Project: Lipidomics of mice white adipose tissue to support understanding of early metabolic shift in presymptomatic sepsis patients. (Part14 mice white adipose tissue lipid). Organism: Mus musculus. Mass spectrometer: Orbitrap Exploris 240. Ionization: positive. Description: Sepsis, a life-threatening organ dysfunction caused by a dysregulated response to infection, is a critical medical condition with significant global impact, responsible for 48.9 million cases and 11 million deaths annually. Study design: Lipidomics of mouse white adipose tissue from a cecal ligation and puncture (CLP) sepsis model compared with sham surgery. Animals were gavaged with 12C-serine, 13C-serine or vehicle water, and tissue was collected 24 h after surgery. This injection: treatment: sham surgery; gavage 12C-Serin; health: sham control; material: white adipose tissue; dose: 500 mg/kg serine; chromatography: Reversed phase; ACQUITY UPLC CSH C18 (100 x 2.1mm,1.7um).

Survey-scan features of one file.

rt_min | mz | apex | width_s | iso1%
7.22 | 281.052 | 7.4e5 | 7 | -
7.22 | 796.277 | 6.7e5 | 5 | -
7.22 | 865.233 | 6.7e5 | 11 | -
7.22 | 520.140 | 5.4e5 | 9 | -
7.23 | 786.312 | 6.4e6 | 7 | -
7.23 | 791.249 | 6.3e6 | 7 | 76
7.23 | 765.192 | 4.8e6 | 8 | 67
7.23 | 836.198 | 3.8e6 | 10 | 79
7.23 | 445.120 | 2.5e6 | 8 | 48
7.23 | 803.319 | 2.4e6 | 7 | 59
7.23 | 299.062 | 2.1e6 | 9 | 30
7.23 | 789.312 | 2.0e6 | 7 | -
7.23 | 758.277 | 1.7e6 | 9 | -
7.23 | 651.146 | 1.4e6 | 7 | -
7.23 | 203.081 | 1.2e6 | 7 | -
7.23 | 285.010 | 9.3e5 | 7 | -
7.23 | 373.098 | 8.5e5 | 7 | -
7.23 | 341.018 | 7.1e5 | 5 | -
7.24 | 790.247 | 7.5e6 | 8 | -
7.24 | 816.263 | 1.9e6 | 7 | -
7.24 | 671.242 | 9.0e5 | 18 | -
7.24 | 519.138 | 7.5e5 | 9 | -
7.24 | 751.213 | 7.3e5 | 8 | -
7.24 | 227.449 | 5.6e5 | 8 | -
7.26 | 969.262 | 1.2e6 | 7 | 79
7.26 | 968.261 | 1.1e6 | 8 | -
7.26 | 894.255 | 6.5e5 | 5 | -
7.27 | 794.243 | 1.3e6 | 6 | -
7.27 | 913.204 | 1.3e6 | 9 | -
7.27 | 892.260 | 1.1e6 | 4 | -
7.27 | 819.279 | 1.1e6 | 47 | 79
7.28 | 732.553 | 2.9e6 | 9 | 39
7.28 | 817.266 | 1.4e6 | 7 | -
7.30 | 924.272 | 8.5e5 | 4 | -
7.30 | 925.274 | 8.0e5 | 2 | -
7.31 | 910.218 | 2.0e6 | 7 | 87
7.31 | 906.314 | 1.9e6 | 19 | -
7.32 | 817.214 | 5.5e5 | 6 | -
7.34 | 907.314 | 1.7e6 | 20 | 82
7.34 | 892.302 | 8.1e5 | 16 | -
7.34 | 881.284 | 5.6e5 | 8 | 43
7.35 | 1000.267 | 2.2e6 | 8 | 100
7.35 | 1075.288 | 9.3e5 | 8 | 107
7.38 | 1074.288 | 8.4e5 | 8 | -
7.38 | 893.304 | 6.4e5 | 18 | -
7.40 | 862.287 | 3.5e6 | 8 | 84
7.40 | 764.522 | 2.6e6 | 9 | 47
7.49 | 985.237 | 6.0e5 | 9 | -
7.50 | 984.236 | 5.6e5 | 8 | -
7.52 | 789.234 | 2.9e6 | 7 | -
7.54 | 761.130 | 1.1e6 | 5 | 70
7.55 | 861.182 | 2.5e6 | 8 | 32
7.55 | 815.214 | 6.9e5 | 10 | -
7.56 | 203.081 | 6.7e5 | 14 | -
7.56 | 973.168 | 6.0e5 | 8 | -
7.57 | 355.070 | 1.1e6 | 8 | -
7.57 | 835.217 | 1.1e6 | 8 | -
7.57 | 729.122 | 7.3e5 | 6 | 69
7.57 | 702.493 | 6.1e5 | 8 | 38
7.58 | 808.585 | 6.2e6 | 12 | 52
7.58 | 788.233 | 4.1e6 | 7 | -
7.58 | 879.242 | 2.8e6 | 8 | -
7.58 | 878.241 | 2.8e6 | 8 | -
7.58 | 866.237 | 2.6e6 | 8 | 54
7.58 | 864.230 | 2.4e6 | 8 | -
7.58 | 912.199 | 2.3e6 | 9 | 80
7.58 | 790.231 | 2.2e6 | 7 | 56
7.58 | 689.217 | 2.1e6 | 10 | 52
7.58 | 865.231 | 2.1e6 | 8 | -
7.58 | 802.161 | 1.3e6 | 10 | -
7.58 | 834.220 | 1.2e6 | 8 | -
7.58 | 843.155 | 6.3e5 | 9 | 63
7.58 | 728.145 | 5.3e5 | 7 | -
7.59 | 202.078 | 5.4e6 | 16 | -
7.59 | 892.256 | 1.7e6 | 6 | -
7.59 | 203.086 | 1.2e6 | 14 | -
7.59 | 841.153 | 8.2e5 | 7 | -
7.59 | 972.166 | 7.9e5 | 7 | -
7.59 | 974.164 | 5.3e5 | 8 | 76
7.61 | 857.127 | 6.8e5 | 7 | -
7.61 | 853.339 | 6.7e5 | 4 | 71
7.61 | 858.130 | 6.7e5 | 8 | -
7.61 | 916.195 | 5.9e5 | 5 | -
7.62 | 790.538 | 3.2e6 | 8 | 52
7.62 | 893.257 | 1.8e6 | 8 | -
7.62 | 803.162 | 9.3e5 | 8 | 69
7.62 | 842.154 | 7.4e5 | 7 | -
7.62 | 759.209 | 6.3e5 | 3 | -
7.62 | 705.591 | 5.1e5 | 10 | 59
7.63 | 536.504 | 1.1e6 | 7 | 43
7.63 | 1060.235 | 1.0e6 | 11 | 105
7.63 | 518.493 | 6.4e5 | 8 | 47
7.63 | 859.128 | 5.9e5 | 9 | -
7.65 | 1062.230 | 1.3e6 | 10 | 61
7.66 | 988.215 | 1.4e6 | 8 | 57
7.67 | 783.227 | 6.3e5 | 7 | -
7.68 | 688.181 | 7.3e5 | 8 | 56
7.69 | 761.579 | 2.8e6 | 9 | -
7.69 | 862.287 | 2.3e6 | 9 | 78
7.69 | 758.222 | 2.0e6 | 8 | -
7.69 | 686.183 | 1.6e6 | 8 | -
7.69 | 579.105 | 9.3e5 | 8 | -
7.69 | 778.325 | 5.9e5 | 8 | -
7.69 | 580.106 | 5.9e5 | 7 | -
7.70 | 832.295 | 2.5e6 | 8 | -
7.70 | 711.203 | 1.7e6 | 7 | 61
7.70 | 986.218 | 1.5e6 | 12 | 84
7.70 | 596.223 | 5.5e5 | 44 | -
7.70 | 778.156 | 5.2e5 | 4 | -
7.70 | 1042.280 | 5.0e5 | 9 | 75
7.71 | 833.296 | 2.3e6 | 8 | 82
7.73 | 802.248 | 2.2e6 | 8 | -
7.73 | 803.248 | 2.0e6 | 8 | -
7.73 | 725.165 | 1.9e6 | 7 | 68
7.73 | 790.248 | 1.7e6 | 8 | 70
7.73 | 759.224 | 1.4e6 | 7 | -
7.74 | 780.551 | 3.0e6 | 9 | 43
7.74 | 687.183 | 1.1e6 | 8 | -
7.75 | 842.522 | 6.3e5 | 9 | 60
7.76 | 667.177 | 1.5e6 | 8 | 61
7.76 | 984.236 | 6.7e5 | 18 | 86
7.82 | 1001.270 | 1.1e6 | 11 | 90
7.83 | 878.285 | 8.6e5 | 9 | 84
7.84 | 906.314 | 1.5e6 | 7 | 78
7.84 | 1074.287 | 1.1e6 | 8 | 87
7.84 | 689.217 | 1.0e6 | 10 | -
7.88 | 445.120 | 2.8e6 | 8 | 37
7.88 | 742.283 | 2.3e6 | 7 | 61
7.88 | 721.163 | 1.8e6 | 7 | 65
7.88 | 714.251 | 9.6e5 | 9 | 73
7.89 | 727.246 | 6.8e5 | 8 | -
7.90 | 593.158 | 3.4e6 | 7 | 56
7.90 | 969.260 | 1.4e6 | 8 | 80
7.90 | 817.191 | 1.0e6 | 6 | -
7.90 | 818.196 | 8.8e5 | 7 | 80
7.91 | 908.293 | 4.6e6 | 8 | 81
7.91 | 912.197 | 3.1e6 | 8 | 92
7.91 | 894.277 | 2.5e6 | 8 | 85
7.91 | 857.184 | 1.4e6 | 8 | 85
7.92 | 430.380 | 6.2e6 | 8 | 27
7.92 | 429.373 | 5.1e6 | 8 | -
7.92 | 940.228 | 9.8e5 | 8 | 73
7.92 | 954.242 | 5.1e5 | 9 | 74
7.93 | 968.259 | 1.5e6 | 8 | -
7.93 | 873.158 | 1.4e6 | 8 | -
7.93 | 874.161 | 1.3e6 | 7 | -
7.93 | 875.159 | 1.2e6 | 8 | 63
7.93 | 839.196 | 5.6e5 | 6 | -
7.94 | 880.261 | 4.8e6 | 8 | 72
7.94 | 452.363 | 9.5e5 | 8 | 32
7.94 | 806.567 | 8.4e5 | 11 | 59
7.96 | 740.522 | 3.3e6 | 8 | 45
7.99 | 1045.205 | 6.7e5 | 4 | -
7.99 | 1044.202 | 5.7e5 | 6 | -
8.00 | 1046.202 | 8.6e5 | 3 | -
8.00 | 1064.214 | 8.1e5 | 8 | -
8.03 | 1164.136 | 2.5e6 | 7 | 112
8.03 | 1167.135 | 2.0e6 | 6 | -
8.04 | 300.061 | 3.1e6 | 10 | -
8.04 | 1220.199 | 2.6e6 | 7 | -
8.04 | 878.281 | 1.6e6 | 4 | -
8.06 | 357.067 | 3.5e6 | 8 | -
8.06 | 341.018 | 3.0e6 | 7 | -
8.06 | 911.247 | 2.8e6 | 9 | -
8.06 | 1223.201 | 2.4e6 | 6 | 82
8.06 | 1166.134 | 2.1e6 | 10 | -
8.07 | 445.120 | 6.6e6 | 8 | 37
8.07 | 225.043 | 4.7e6 | 11 | -
8.07 | 281.051 | 2.4e6 | 10 | -
8.07 | 269.978 | 1.6e6 | 6 | -
8.08 | 925.114 | 7.2e6 | 10 | 84
8.08 | 909.246 | 4.7e6 | 6 | -
8.08 | 519.138 | 3.6e6 | 4 | -
8.08 | 231.571 | 3.5e6 | 9 | -
8.08 | 925.461 | 3.2e6 | 10 | -
8.08 | 223.064 | 2.5e6 | 10 | -
8.08 | 227.451 | 2.5e6 | 10 | -
8.08 | 971.311 | 2.3e6 | 4 | -
8.09 | 429.089 | 8.1e6 | 7 | -
8.09 | 817.213 | 7.7e6 | 8 | 58
8.09 | 965.297 | 7.1e6 | 10 | -
8.09 | 285.010 | 6.3e6 | 10 | -
8.09 | 938.286 | 5.0e6 | 11 | 83
8.09 | 231.071 | 4.3e6 | 10 | -
8.09 | 654.125 | 4.2e6 | 8 | -
8.09 | 227.022 | 2.8e6 | 10 | -
8.09 | 231.820 | 2.3e6 | 8 | -
8.09 | 415.037 | 2.1e6 | 8 | -
8.09 | 977.283 | 2.0e6 | 4 | -
8.09 | 656.124 | 1.9e6 | 5 | -
8.09 | 286.009 | 1.5e6 | 3 | -
8.09 | 463.131 | 1.4e6 | 12 | -
8.10 | 931.222 | 8.0e6 | 3 | 55
8.10 | 816.214 | 7.3e6 | 11 | -
8.10 | 951.281 | 6.4e6 | 10 | -
8.10 | 926.425 | 5.6e6 | 10 | -
8.10 | 925.427 | 5.6e6 | 10 | -
8.10 | 430.089 | 3.9e6 | 7 | -
8.10 | 231.321 | 3.2e6 | 9 | -
8.10 | 431.086 | 2.7e6 | 7 | -
